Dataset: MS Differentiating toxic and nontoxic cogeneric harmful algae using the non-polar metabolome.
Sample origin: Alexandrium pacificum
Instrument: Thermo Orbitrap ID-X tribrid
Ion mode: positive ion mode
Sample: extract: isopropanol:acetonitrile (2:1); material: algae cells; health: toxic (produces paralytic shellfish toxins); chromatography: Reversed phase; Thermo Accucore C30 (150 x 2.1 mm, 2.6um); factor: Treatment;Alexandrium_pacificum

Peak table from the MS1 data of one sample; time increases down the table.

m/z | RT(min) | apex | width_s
498.343 | 1.04 | 5.5e5 | 15
255.196 | 1.05 | 1.3e6 | 4
594.364 | 1.05 | 1.0e6 | 8
311.222 | 1.05 | 6.1e5 | 14
237.185 | 1.06 | 9.6e5 | 5
300.253 | 1.07 | 1.5e6 | 5
351.217 | 1.07 | 7.0e5 | 5
852.632 | 1.08 | 1.4e6 | 3
449.349 | 1.08 | 1.3e6 | 3
838.617 | 1.08 | 1.3e6 | 3
402.321 | 1.08 | 6.9e5 | 20
611.347 | 1.08 | 5.5e5 | 3
446.311 | 1.08 | 2.6e6 | 5
472.327 | 1.08 | 1.5e6 | 16
340.212 | 1.08 | 1.4e6 | 3
768.538 | 1.08 | 1.2e6 | 3
608.329 | 1.08 | 1.0e6 | 4
488.358 | 1.08 | 9.5e5 | 8
796.570 | 1.08 | 9.2e5 | 4
383.243 | 1.08 | 7.5e5 | 9
544.348 | 1.08 | 7.1e5 | 23
277.143 | 1.08 | 5.9e5 | 3
602.390 | 1.09 | 5.5e5 | 8
269.295 | 1.10 | 1.9e6 | 3
356.280 | 1.10 | 1.5e6 | 13
330.264 | 1.10 | 1.3e6 | 6
646.437 | 1.10 | 1.2e6 | 3
442.316 | 1.10 | 8.0e5 | 25
374.290 | 1.10 | 7.7e5 | 18
690.463 | 1.10 | 6.5e5 | 3
558.385 | 1.11 | 2.7e6 | 3
602.411 | 1.11 | 2.0e6 | 3
488.322 | 1.11 | 1.3e6 | 19
430.316 | 1.11 | 1.3e6 | 27
444.332 | 1.11 | 9.6e5 | 19
780.526 | 1.11 | 8.7e5 | 4
785.481 | 1.11 | 6.4e5 | 3
514.359 | 1.12 | 3.3e6 | 3
470.332 | 1.12 | 3.2e6 | 4
426.306 | 1.13 | 2.4e6 | 3
382.280 | 1.13 | 1.5e6 | 3
454.337 | 1.13 | 7.6e5 | 3
410.311 | 1.13 | 7.4e5 | 3
1086.743 | 1.13 | 6.4e5 | 6
502.316 | 1.14 | 3.1e6 | 3
516.332 | 1.14 | 1.2e6 | 3
1069.716 | 1.14 | 1.0e6 | 6
437.193 | 1.14 | 9.7e5 | 4
459.249 | 1.14 | 9.1e5 | 3
503.312 | 1.14 | 7.3e5 | 4
530.369 | 1.14 | 6.2e5 | 28
488.301 | 1.14 | 5.6e5 | 3
313.237 | 1.15 | 1.5e6 | 4
470.348 | 1.15 | 8.1e5 | 22
316.248 | 1.16 | 5.3e5 | 5
400.342 | 1.17 | 1.0e6 | 5
456.332 | 1.17 | 8.1e5 | 25
354.984 | 1.18 | 7.3e5 | 3
503.227 | 1.18 | 7.1e5 | 3
432.251 | 1.19 | 1.4e6 | 3
387.193 | 1.19 | 1.3e6 | 3
406.244 | 1.19 | 7.5e5 | 4
378.212 | 1.19 | 5.7e5 | 4
314.269 | 1.19 | 2.0e6 | 4
384.311 | 1.19 | 1.2e6 | 6
269.211 | 1.19 | 1.1e6 | 4
251.201 | 1.19 | 7.7e5 | 4
356.316 | 1.19 | 5.2e5 | 4
500.358 | 1.22 | 6.1e5 | 35
690.370 | 1.23 | 2.9e6 | 3
414.321 | 1.23 | 1.9e6 | 16
337.237 | 1.23 | 1.6e6 | 3
398.290 | 1.23 | 1.4e6 | 3
277.180 | 1.23 | 1.2e6 | 3
295.190 | 1.23 | 1.0e6 | 4
412.342 | 1.23 | 7.5e5 | 11
958.552 | 1.23 | 7.4e5 | 5
426.321 | 1.23 | 6.2e5 | 8
526.374 | 1.23 | 5.7e5 | 8
440.337 | 1.23 | 5.6e5 | 12
327.217 | 1.23 | 5.1e5 | 7
370.295 | 1.24 | 1.9e6 | 6
508.327 | 1.24 | 7.7e5 | 3
785.481 | 1.24 | 7.0e5 | 4
325.237 | 1.24 | 7.0e5 | 8
304.285 | 1.25 | 6.4e5 | 8
344.280 | 1.26 | 1.1e6 | 10
458.348 | 1.27 | 8.8e5 | 18
1121.659 | 1.28 | 2.6e6 | 3
1143.641 | 1.28 | 1.4e6 | 6
1138.685 | 1.28 | 1.0e6 | 3
358.259 | 1.30 | 2.7e6 | 4
309.206 | 1.31 | 1.7e6 | 3
400.306 | 1.31 | 1.6e6 | 9
349.199 | 1.31 | 6.6e5 | 4
281.175 | 1.31 | 5.7e5 | 4
1069.716 | 1.31 | 1.5e6 | 4
295.227 | 1.31 | 9.2e5 | 5
492.353 | 1.31 | 9.0e5 | 3
283.227 | 1.31 | 6.6e5 | 7
428.337 | 1.32 | 2.4e6 | 6
697.341 | 1.32 | 2.0e6 | 3
720.417 | 1.32 | 7.4e5 | 3
514.374 | 1.33 | 6.2e5 | 33
383.279 | 1.33 | 6.1e5 | 4
304.300 | 1.34 | 1.5e6 | 3
510.343 | 1.34 | 1.3e6 | 4
328.285 | 1.34 | 1.1e6 | 7
958.552 | 1.34 | 8.4e5 | 4
470.384 | 1.34 | 7.3e5 | 13
474.343 | 1.36 | 7.6e5 | 7
342.300 | 1.39 | 2.4e6 | 4
297.242 | 1.39 | 1.6e6 | 4
384.347 | 1.39 | 1.2e6 | 4
279.232 | 1.39 | 7.3e5 | 4
398.363 | 1.39 | 7.1e5 | 4
260.219 | 1.39 | 5.8e5 | 3
325.237 | 1.40 | 6.9e5 | 4
492.353 | 1.41 | 3.7e6 | 3
297.326 | 1.41 | 1.8e6 | 3
444.368 | 1.41 | 8.9e5 | 7
307.227 | 1.41 | 6.6e5 | 4
458.288 | 1.42 | 1.4e6 | 3
536.358 | 1.42 | 1.1e6 | 4
500.335 | 1.42 | 9.6e5 | 3
514.350 | 1.42 | 5.4e5 | 4
533.272 | 1.43 | 2.7e6 | 3
372.311 | 1.43 | 1.7e6 | 5
349.237 | 1.43 | 1.5e6 | 3
556.348 | 1.43 | 1.5e6 | 3
358.295 | 1.43 | 1.4e6 | 7
493.280 | 1.43 | 5.6e5 | 4
293.211 | 1.44 | 1.1e6 | 4
462.321 | 1.44 | 9.5e5 | 3
356.280 | 1.44 | 8.1e5 | 3
399.253 | 1.44 | 6.9e5 | 4
311.222 | 1.44 | 6.6e5 | 3
414.358 | 1.44 | 6.1e5 | 8
638.426 | 1.44 | 6.0e5 | 4
439.245 | 1.44 | 5.3e5 | 3
257.190 | 1.44 | 5.1e5 | 4
630.442 | 1.45 | 1.2e6 | 3
674.468 | 1.45 | 8.9e5 | 3
692.416 | 1.45 | 8.1e5 | 4
586.416 | 1.46 | 2.0e6 | 3
637.229 | 1.46 | 1.2e6 | 3
542.390 | 1.47 | 2.4e6 | 3
486.379 | 1.47 | 7.5e5 | 14
498.364 | 1.48 | 2.0e6 | 3
454.337 | 1.49 | 1.2e6 | 3
410.311 | 1.49 | 1.1e6 | 3
718.401 | 1.50 | 2.0e6 | 3
472.363 | 1.50 | 8.5e5 | 26
438.343 | 1.50 | 6.3e5 | 3
506.369 | 1.51 | 6.7e5 | 4
512.395 | 1.51 | 5.9e5 | 15
440.373 | 1.52 | 8.2e5 | 4
332.331 | 1.52 | 6.6e5 | 3
398.326 | 1.53 | 3.9e6 | 4
335.258 | 1.53 | 2.8e6 | 3
342.300 | 1.53 | 2.0e6 | 4
502.337 | 1.53 | 1.9e6 | 4
474.306 | 1.53 | 1.2e6 | 3
355.284 | 1.53 | 1.2e6 | 2
384.347 | 1.53 | 7.0e5 | 4
353.269 | 1.53 | 6.6e5 | 8
388.212 | 1.54 | 6.1e5 | 4
400.342 | 1.54 | 4.2e6 | 4
535.288 | 1.54 | 2.6e6 | 3
351.253 | 1.54 | 2.4e6 | 3
512.358 | 1.54 | 2.2e6 | 3
558.364 | 1.54 | 1.4e6 | 3
513.306 | 1.54 | 6.8e5 | 3
428.373 | 1.54 | 6.2e5 | 13
484.400 | 1.54 | 5.2e5 | 20
267.172 | 1.55 | 4.0e6 | 3
386.326 | 1.55 | 1.4e6 | 5
368.292 | 1.55 | 9.1e5 | 3
442.389 | 1.55 | 8.3e5 | 4
303.195 | 1.55 | 7.8e5 | 4
348.253 | 1.55 | 5.8e5 | 3
354.277 | 1.56 | 1.3e6 | 3
646.326 | 1.56 | 6.9e5 | 4
437.374 | 1.56 | 5.6e5 | 3
400.306 | 1.57 | 2.3e6 | 3
365.269 | 1.57 | 5.9e5 | 4
426.321 | 1.57 | 5.8e5 | 4
484.324 | 1.57 | 5.2e5 | 3
384.274 | 1.58 | 1.3e6 | 5
456.368 | 1.58 | 9.8e5 | 8
454.389 | 1.58 | 7.7e5 | 4
468.405 | 1.58 | 5.6e5 | 5
426.358 | 1.59 | 6.2e5 | 18
332.331 | 1.60 | 1.9e6 | 3
355.224 | 1.61 | 1.5e6 | 3
416.337 | 1.61 | 7.2e5 | 4
442.329 | 1.61 | 6.9e5 | 3
412.306 | 1.62 | 2.3e6 | 3
454.353 | 1.62 | 1.2e6 | 3
468.368 | 1.62 | 6.7e5 | 4
584.356 | 1.63 | 1.4e6 | 3
277.180 | 1.64 | 4.2e6 | 3
358.259 | 1.64 | 2.4e6 | 3
363.214 | 1.64 | 2.0e6 | 4
295.190 | 1.64 | 6.9e5 | 3
708.411 | 1.64 | 6.0e5 | 3
385.270 | 1.65 | 8.8e5 | 3
356.316 | 1.65 | 8.5e5 | 3
249.185 | 1.65 | 7.8e5 | 3
514.387 | 1.65 | 5.9e5 | 3
680.379 | 1.65 | 5.8e5 | 4
472.340 | 1.66 | 1.4e6 | 3
814.521 | 1.66 | 1.2e6 | 3
299.162 | 1.66 | 1.1e6 | 3
443.288 | 1.66 | 8.5e5 | 3
311.258 | 1.66 | 6.1e5 | 6
421.233 | 1.66 | 3.9e6 | 3
819.476 | 1.66 | 1.8e6 | 3
476.358 | 1.67 | 2.0e6 | 3
150.027 | 1.67 | 5.4e5 | 4
205.086 | 1.68 | 1.8e6 | 3
301.141 | 1.68 | 1.5e6 | 3
354.984 | 1.68 | 1.2e6 | 2
704.516 | 1.68 | 1.2e6 | 3
748.542 | 1.68 | 5.5e5 | 3
660.489 | 1.69 | 2.2e6 | 3
1146.224 | 1.71 | 5.1e5 | 2
1145.722 | 1.72 | 3.9e6 | 3
533.366 | 1.72 | 1.1e6 | 3
353.269 | 1.72 | 1.0e6 | 4
377.269 | 1.72 | 5.3e5 | 3
556.349 | 1.73 | 3.5e6 | 3
489.340 | 1.73 | 1.7e6 | 4
173.448 | 1.73 | 8.4e5 | 5
309.206 | 1.74 | 1.0e6 | 3
467.358 | 1.74 | 6.8e5 | 3
445.314 | 1.75 | 3.7e6 | 3
423.332 | 1.75 | 2.1e6 | 3
354.264 | 1.75 | 6.1e5 | 3
520.384 | 1.76 | 4.2e6 | 3
466.410 | 1.76 | 1.8e6 | 3
596.343 | 1.76 | 1.1e6 | 3
512.416 | 1.76 | 1.0e6 | 4
532.348 | 1.76 | 7.8e5 | 2
480.426 | 1.76 | 5.5e5 | 3
422.384 | 1.77 | 3.0e6 | 3
436.400 | 1.77 | 8.3e5 | 3
313.235 | 1.77 | 1.5e6 | 3
378.358 | 1.77 | 6.1e5 | 3
321.242 | 1.78 | 1.1e6 | 3
384.311 | 1.78 | 8.6e5 | 3
339.253 | 1.78 | 8.1e5 | 3
351.253 | 1.79 | 1.4e6 | 3
692.416 | 1.79 | 1.2e6 | 6
664.384 | 1.79 | 9.1e5 | 10
476.358 | 1.80 | 2.5e6 | 3
384.347 | 1.80 | 2.1e6 | 4
339.289 | 1.80 | 1.9e6 | 4
426.394 | 1.80 | 1.6e6 | 3
386.327 | 1.80 | 1.2e6 | 5
440.410 | 1.80 | 1.1e6 | 3
708.411 | 1.80 | 9.6e5 | 5
834.579 | 1.80 | 8.2e5 | 3
680.379 | 1.80 | 7.9e5 | 7
482.332 | 1.80 | 6.7e5 | 3
486.415 | 1.80 | 6.2e5 | 8
356.316 | 1.80 | 5.3e5 | 4
790.552 | 1.82 | 1.4e6 | 3
746.526 | 1.83 | 2.9e6 | 3
544.363 | 1.83 | 1.2e6 | 4
564.389 | 1.84 | 4.1e6 | 3
414.358 | 1.84 | 1.4e6 | 4
456.405 | 1.84 | 7.3e5 | 11
574.326 | 1.85 | 1.7e6 | 3
425.215 | 1.85 | 1.5e6 | 3
679.276 | 1.85 | 6.3e5 | 3
898.610 | 1.85 | 5.7e5 | 3
403.233 | 1.86 | 3.4e6 | 3
490.338 | 1.86 | 1.0e6 | 3
854.584 | 1.86 | 9.6e5 | 4
329.159 | 1.86 | 7.2e5 | 3
284.331 | 1.86 | 6.6e5 | 4
772.553 | 1.86 | 5.8e5 | 2
731.467 | 1.87 | 1.4e6 | 2
575.377 | 1.87 | 1.1e6 | 3
373.235 | 1.87 | 9.2e5 | 2
619.403 | 1.87 | 7.1e5 | 3
542.366 | 1.87 | 6.7e5 | 3
598.453 | 1.87 | 6.3e5 | 4
528.426 | 1.87 | 6.0e5 | 13
753.448 | 1.87 | 5.8e5 | 2
749.477 | 1.87 | 5.7e5 | 3
726.512 | 1.87 | 5.6e5 | 3
810.558 | 1.88 | 1.5e6 | 3
554.426 | 1.88 | 9.6e5 | 3
395.277 | 1.88 | 6.4e5 | 4
514.410 | 1.88 | 6.3e5 | 14
391.282 | 1.88 | 6.2e5 | 4
412.378 | 1.88 | 5.1e5 | 4
766.531 | 1.89 | 2.2e6 | 3
531.350 | 1.89 | 1.6e6 | 3
487.324 | 1.89 | 1.6e6 | 3
370.332 | 1.89 | 1.2e6 | 3
325.274 | 1.89 | 1.2e6 | 3
510.400 | 1.89 | 1.1e6 | 4
307.227 | 1.89 | 3.0e6 | 3
722.505 | 1.89 | 2.6e6 | 4
512.356 | 1.89 | 1.8e6 | 2
352.285 | 1.89 | 1.1e6 | 3
275.201 | 1.89 | 6.0e5 | 3
712.442 | 1.89 | 6.0e5 | 6
678.479 | 1.90 | 3.4e6 | 4
394.316 | 1.90 | 2.3e6 | 3
466.374 | 1.90 | 1.9e6 | 3
443.298 | 1.90 | 1.8e6 | 3
641.188 | 1.90 | 1.8e6 | 3
377.290 | 1.90 | 1.5e6 | 3
399.272 | 1.90 | 1.4e6 | 4
227.201 | 1.90 | 9.7e5 | 4
808.591 | 1.90 | 5.9e5 | 2
634.452 | 1.91 | 3.7e6 | 4
297.242 | 1.91 | 2.4e6 | 3
534.400 | 1.91 | 2.3e6 | 3
279.232 | 1.91 | 2.0e6 | 3
422.348 | 1.91 | 1.5e6 | 3
319.224 | 1.91 | 1.5e6 | 3
339.289 | 1.91 | 1.3e6 | 3
342.300 | 1.91 | 1.2e6 | 3
582.364 | 1.91 | 9.3e5 | 3
426.358 | 1.91 | 8.4e5 | 8
590.426 | 1.92 | 4.1e6 | 3
355.284 | 1.92 | 7.5e5 | 7
546.400 | 1.93 | 3.4e6 | 3
607.183 | 1.93 | 3.2e6 | 4
581.399 | 1.93 | 7.2e5 | 5
642.220 | 1.93 | 6.2e5 | 3
702.442 | 1.93 | 6.0e5 | 3
685.251 | 1.94 | 1.5e6 | 4
360.362 | 1.94 | 1.1e6 | 4
391.263 | 1.94 | 9.2e5 | 3
625.193 | 1.94 | 7.8e5 | 4
530.405 | 1.94 | 6.0e5 | 5
482.420 | 1.94 | 5.7e5 | 7
647.175 | 1.94 | 5.4e5 | 4
502.374 | 1.95 | 2.4e6 | 3
492.353 | 1.95 | 9.9e5 | 3
442.389 | 1.96 | 2.8e6 | 6
458.348 | 1.96 | 1.6e6 | 3
397.331 | 1.96 | 1.2e6 | 6
428.373 | 1.96 | 1.1e6 | 4
484.436 | 1.96 | 1.0e6 | 4
486.379 | 1.96 | 7.1e5 | 5
510.452 | 1.96 | 6.9e5 | 4
468.405 | 1.96 | 6.5e5 | 7
463.303 | 1.96 | 6.4e5 | 3
542.442 | 1.96 | 5.6e5 | 10
496.436 | 1.96 | 5.4e5 | 5
456.368 | 1.97 | 2.8e6 | 3
470.384 | 1.97 | 2.1e6 | 3
400.342 | 1.97 | 1.8e6 | 6
369.264 | 1.97 | 9.5e5 | 3
595.374 | 1.97 | 8.3e5 | 3
498.415 | 1.97 | 8.0e5 | 7
442.353 | 1.97 | 7.7e5 | 4
470.420 | 1.97 | 7.6e5 | 4
419.313 | 1.97 | 7.5e5 | 4
484.400 | 1.97 | 7.2e5 | 15
365.269 | 1.97 | 6.8e5 | 3
500.431 | 1.97 | 5.5e5 | 6
570.436 | 1.97 | 5.3e5 | 14
325.358 | 1.98 | 1.3e6 | 3
337.237 | 1.98 | 1.2e6 | 3
386.290 | 1.98 | 1.1e6 | 3
384.347 | 1.98 | 8.6e5 | 3
586.316 | 1.98 | 6.6e5 | 2
472.400 | 1.98 | 6.1e5 | 4
391.245 | 1.98 | 6.0e5 | 2
458.384 | 1.98 | 5.1e5 | 15
357.242 | 1.99 | 7.6e5 | 3
402.300 | 1.99 | 5.9e5 | 3
341.247 | 1.99 | 5.5e5 | 9
840.478 | 2.00 | 5.1e5 | 4
757.039 | 2.00 | 5.2e5 | 2
1001.722 | 2.01 | 3.5e6 | 2
574.395 | 2.02 | 1.4e6 | 6
173.448 | 2.02 | 8.0e5 | 4
658.510 | 2.02 | 7.7e5 | 4
648.468 | 2.02 | 5.6e5 | 4
1278.745 | 2.03 | 3.3e6 | 3
648.891 | 2.03 | 2.9e6 | 3
963.567 | 2.03 | 2.2e6 | 3
535.321 | 2.03 | 1.6e6 | 3
570.458 | 2.03 | 9.7e5 | 4
630.379 | 2.03 | 9.3e5 | 4
570.358 | 2.03 | 7.9e5 | 3
377.236 | 2.03 | 5.3e5 | 3
311.294 | 2.04 | 1.3e6 | 4
614.484 | 2.04 | 9.2e5 | 6
732.547 | 2.04 | 6.9e5 | 3
688.521 | 2.05 | 8.2e5 | 4
